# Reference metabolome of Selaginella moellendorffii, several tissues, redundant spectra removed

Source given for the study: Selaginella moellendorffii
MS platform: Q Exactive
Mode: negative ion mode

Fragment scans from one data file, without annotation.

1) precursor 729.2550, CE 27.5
120.9964   100
249.1246   50
317.0715   49
211.0439   19
167.0173   15
165.0558   14
229.0530   11
411.1786   10
177.0556   6
86.9907   3
181.0327   3
74.9909   2
301.7388   2
136.9919   1

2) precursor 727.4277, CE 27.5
171.1026   100
277.2166   72
59.0138   8
705.5732   4
682.4964   4
150.9747   4
132.1097   4
54.9744   3

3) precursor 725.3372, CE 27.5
243.0508   100
87.0086   48
137.0244   17
484.1940   16
240.1354   14
155.0348   5
93.0343   5
157.0871   5
111.0453   5
199.0608   3
83.0500   1
225.0397   1

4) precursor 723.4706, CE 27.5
209.1183   100
59.0138   79
499.3302   9
247.1454   6
165.1281   6
472.2800   4
134.0608   2
121.0291   2
305.9931   1
109.0661   1
502.6885   1
55.0458   1
66.9654   1
74.9347   1

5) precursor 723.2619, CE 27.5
179.0712   100
723.2603   64
292.1065   30
307.1303   29
224.0925   28
164.0477   24
209.0698   18
205.0502   10
561.2073   9
248.0922   8
277.0822   7
543.1954   6
234.0763   6
153.0300   6

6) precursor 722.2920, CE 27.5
135.0452   100
470.2299   68
334.1776   38
291.1704   11
132.0303   9
161.0239   6
88.0403   2
121.0288   2
471.2299   2
308.1972   2
98.0902   1
99.0563   1
192.9589   1
199.8380   1

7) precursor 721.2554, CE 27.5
239.0561   100
179.0349   51
177.0556   26
149.0606   22
107.0501   8
481.1914   8
133.0657   5
195.0665   5
113.0244   3
221.0452   3
87.0084   1
85.0292   1
135.0445   1
71.0137   1

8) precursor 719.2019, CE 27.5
377.0858   100
89.0243   8
341.1087   5
697.4071   2
246.2103   1
709.7933   1
404.8595   1
217.0832   1

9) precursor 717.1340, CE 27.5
295.0611   100
717.1344   46
269.0821   27
251.0715   16
96.9599   15
175.0389   8
149.0242   5
355.0834   5
59.0138   2
637.1763   2
267.0659   2
71.0140   2
193.0141   2
145.0294   2

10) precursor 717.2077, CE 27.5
223.0434   100
491.1228   38
208.0199   26
717.2064   21
207.0660   19
241.0539   16
120.9964   7
329.0701   7
225.0762   7
59.0137   6
403.1042   6
245.0935   6
203.0817   5
207.0122   5

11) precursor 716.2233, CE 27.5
223.0433   100
208.0199   29
490.1390   26
207.0663   21
225.0772   15
120.0123   11
403.1066   11
241.0538   11
716.2207   11
59.0138   10
328.0860   9
220.0981   8
166.0634   6
207.0123   5

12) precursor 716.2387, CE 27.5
120.0124   100
63.0950   2
241.8286   2
98.9905   2
66.0787   1
54.9870   1

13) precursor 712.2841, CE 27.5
649.2889   100
301.1193   74
319.1286   31
362.1879   12
241.0988   12
619.2814   10
363.0892   9
466.3242   9
133.9082   8
73.9778   8
75.9148   8
238.9154   8
299.7759   7

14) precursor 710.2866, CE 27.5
255.1138   100
710.2861   97
72.9930   36
242.1051   21
227.0827   17
241.0980   9
120.0122   9
267.1129   8
269.1293   6
330.1219   3
243.1131   3
257.1293   3
146.0615   3
183.0531   2

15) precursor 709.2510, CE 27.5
59.0138   100
411.1480   46
528.0236   8
690.3058   8
393.2702   7
602.2981   7
214.0974   7
60.9701   6
66.0232   6

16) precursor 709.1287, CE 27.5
96.9599   100
611.1614   30
209.0450   27
239.0560   19
167.0348   7
269.0661   6
491.1213   4
125.0241   2
85.0293   2
197.0456   2
678.1230   2
550.3795   1

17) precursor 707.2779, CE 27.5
163.0400   100
293.1622   52
413.1095   41
251.1400   38
276.1354   35
119.0500   21
87.0086   14
105.0188   4
490.0748   3
534.1288   2
336.2710   2
315.3811   2
382.3151   2
55.9049   2

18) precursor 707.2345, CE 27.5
96.9600   100
78.9586   1
79.9574   1

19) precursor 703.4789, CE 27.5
291.1965   100
165.1282   20
247.2061   6
597.1310   4
209.1180   4
323.7628   4
461.9021   4
479.4960   4
119.8776   3
79.9906   3

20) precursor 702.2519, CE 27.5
239.0561   100
179.0349   36
177.0556   18
149.0605   15
107.0502   5
195.0662   3
133.0658   3
221.0453   1
478.8795   1

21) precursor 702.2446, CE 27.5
223.0433   100
490.1387   29
208.0199   26
207.0659   21
196.0741   20
120.0123   14
403.1076   13
328.0870   12
211.0982   11
702.2375   10
241.0536   10
181.0502   7
192.9964   6
220.0975   6

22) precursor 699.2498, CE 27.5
116.9284   100
99.9257   3
181.0507   1
218.0594   1
639.2101   1

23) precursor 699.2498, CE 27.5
116.9285   100
99.9257   3
116.9724   1

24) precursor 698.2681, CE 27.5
635.2725   100
244.0978   93
175.0510   64
468.1766   55
233.0929   53
161.0480   51
605.2636   31
148.0400   21
203.0467   20
232.0852   17
150.0559   10
287.1035   10
216.0664   9
245.0922   9

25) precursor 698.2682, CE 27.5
244.0984   100
635.2735   97
161.0479   68
175.0512   64
233.0923   61
468.1777   58
605.2625   35
203.0460   25
148.0402   24
232.0854   21
245.0922   16
150.0558   15
287.1045   15
59.0139   7

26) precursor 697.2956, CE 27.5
472.2450   100
634.2988   78
96.9600   56
61.9883   35
308.1972   35
98.9558   31
350.2071   27
163.0402   4
347.1367   4
113.0242   3
565.1580   3
376.9211   3
470.9162   3
59.0139   3

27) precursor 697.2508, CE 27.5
59.0137   100
369.1353   33
267.0865   14
339.0869   13
242.7985   9
96.9697   8
507.3007   8
231.0394   7
96.9086   7

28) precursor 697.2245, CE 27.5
96.9600   100
96.9692   20
78.9589   11
116.9285   5
697.2240   1
505.6994   1
245.7796   1

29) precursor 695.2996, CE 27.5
695.2995   100
92.1934   33
450.7982   21
142.0050   19
70.2669   17
163.7886   17
174.2393   17
81.3133   16
77.5992   15
52.4547   14
52.6852   13

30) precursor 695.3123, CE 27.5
59.0138   100
695.3124   56
78.9588   4
304.3726   2
368.3217   2
374.0429   2
571.3706   2

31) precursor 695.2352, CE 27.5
59.0138   100
695.2346   80
339.0886   51
355.1178   25
635.2123   23
323.0914   18
191.0349   10
340.0954   9
354.1096   7
353.1032   6
207.1217   5
309.6879   5
303.3564   5
55.8928   4

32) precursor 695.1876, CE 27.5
96.9600   100
78.9589   8
225.0768   8
597.2192   7
239.0917   5
435.1669   3
98.9557   2
224.0687   2
262.9642   2
59.0138   2
71.0137   1
79.9574   1

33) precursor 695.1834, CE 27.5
96.9599   100
695.1831   53
353.0666   22
383.0769   19
296.0682   13
515.1232   8
78.9591   5
413.0870   5
545.1303   3
59.0137   3
365.0655   3
323.0563   2
462.7024   2
643.7772   2

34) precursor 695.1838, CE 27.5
96.9599   100
695.1805   67
353.0671   31
267.0663   20
96.9695   15
407.0790   14
223.0760   10
325.0717   10
395.0780   9
78.9591   8
443.0971   8
383.0779   7
59.0137   4
297.0759   4

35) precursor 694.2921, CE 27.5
694.2911   100
120.0123   43
241.0981   36
269.1292   31
259.1451   23
255.1137   22
242.1059   18
270.0860   14
269.0847   12
227.0849   12
650.1827   11
146.0608   10
122.0608   7
573.2667   7

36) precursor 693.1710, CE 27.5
96.9599   100
141.0922   5
59.0137   4
71.0136   4
78.9589   4
101.0242   2
223.0598   2
113.0245   2
355.2336   2
82.0406   2
131.0348   1
79.9575   1

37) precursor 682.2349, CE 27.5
239.0559   100
179.0349   46
149.0606   27
177.0557   27
107.0499   9
239.0318   3
195.0653   3
133.0663   2
215.7936   2
246.8656   2
87.0084   2
132.9228   2
236.1457   2
243.1884   2

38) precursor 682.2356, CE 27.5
164.0717   100
193.0506   95
355.1038   50
147.0450   43
178.0273   15
134.0373   12
72.0089   11
517.1539   9
331.7388   1
378.2374   1
82.0105   1
267.0724   1
96.9592   1
139.1687   1

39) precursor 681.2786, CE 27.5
681.2769   100
301.1197   75
124.0766   67
651.2667   46
241.0982   36
168.0663   32
362.1882   26
269.0952   20
239.1192   18
319.1298   16
229.0979   15
164.1076   15
96.9597   14
208.0978   14

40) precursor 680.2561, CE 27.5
262.0721   100
202.0508   53
172.0764   29
200.0715   25
156.0817   8
218.0821   4
158.0592   2
595.7927   2
336.2121   2
361.9109   2
283.9703   2

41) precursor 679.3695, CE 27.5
96.9600   100
679.3708   23
517.3169   6
78.9588   4
499.3066   3
437.3058   3
455.3160   2
471.3122   2
59.0137   1
79.9574   1

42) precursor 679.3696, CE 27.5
96.9600   100
679.3704   48
517.3184   11
59.0137   5
455.3202   4
78.9591   2
437.3045   2
457.3222   2
379.3025   2
75.0086   2
499.3046   2
79.9574   1
89.0243   1
331.9257   1

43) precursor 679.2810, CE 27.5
96.9600   100
78.9590   4
79.9574   2
517.3179   2

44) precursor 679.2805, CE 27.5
96.9600   100
96.9692   15
78.9589   7
79.9572   1

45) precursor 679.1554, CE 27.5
96.9600   100
96.9691   13
78.9590   7
581.1892   6
223.0610   6
165.0555   5
419.1348   3
208.0382   3
164.0480   2
150.0322   1
195.0666   1

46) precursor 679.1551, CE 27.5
96.9599   100
581.1881   6
165.0555   5
223.0610   4
78.9589   4
208.0373   3
79.9573   2
419.1355   1
195.0668   1
164.0476   1

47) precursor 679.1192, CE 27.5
96.9600   100
581.1512   19
209.0454   11
239.0562   11
167.0349   5
269.0657   3
491.1181   1
125.0246   1
59.0138   1

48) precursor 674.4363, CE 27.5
224.1405   100
141.0921   52
449.2891   6
82.0411   5
638.1851   4
296.0644   3
295.0619   3
71.0138   2

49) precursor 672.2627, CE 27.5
61.9883   100
672.2659   2

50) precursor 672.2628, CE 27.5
61.9883   100
318.1061   1
96.9600   1
332.1904   1
639.3781   1

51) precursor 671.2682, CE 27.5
671.2649   100
260.8072   7
571.6277   7
472.4782   7
318.2036   7

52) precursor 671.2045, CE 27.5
167.0348   100
329.0875   25
152.0114   22
123.0450   17
108.0216   12
181.0503   10
96.9600   8
341.1087   6
671.2046   4
343.1019   4
344.1053   2
182.0540   2
59.0136   1
137.0606   1

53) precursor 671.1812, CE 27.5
120.9964   100

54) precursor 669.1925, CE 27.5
96.9600   100
78.9590   2
79.9572   1

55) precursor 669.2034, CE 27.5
315.0876   100
669.2006   89
327.0873   69
300.0639   64
297.0408   58
312.0640   49
281.0450   34
296.0685   24
256.0744   19
282.0536   18
163.0398   17
241.0504   12
285.0412   9
345.0994   9

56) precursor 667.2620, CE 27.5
244.0985   100
667.2627   98
500.1671   84
175.0509   69
233.0929   68
161.0477   63
637.2518   32
148.0403   29
232.0852   24
202.0868   22
245.0934   18
150.0557   17
194.0459   17
287.1048   17

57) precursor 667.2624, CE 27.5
667.2624   100
244.0984   82
500.1681   74
175.0512   74
233.0929   56
161.0482   52
232.0847   28
637.2509   27
148.0404   25
150.0562   20
287.1037   19
245.0928   15
202.0874   11
472.2098   10

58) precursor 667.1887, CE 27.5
96.9599   100
255.1027   79
227.0711   58
667.1862   57
179.0350   28
133.0658   20
98.9557   13
135.0453   12
281.0816   11
119.0500   6
121.0295   6
181.0507   5
569.1829   5
149.0607   4

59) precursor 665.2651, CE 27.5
116.9284   100
99.9257   4

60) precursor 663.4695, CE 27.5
59.0138   100
227.2012   21
199.1703   17
511.4024   8
451.3780   7
140.9917   4
86.0745   4
217.1716   4
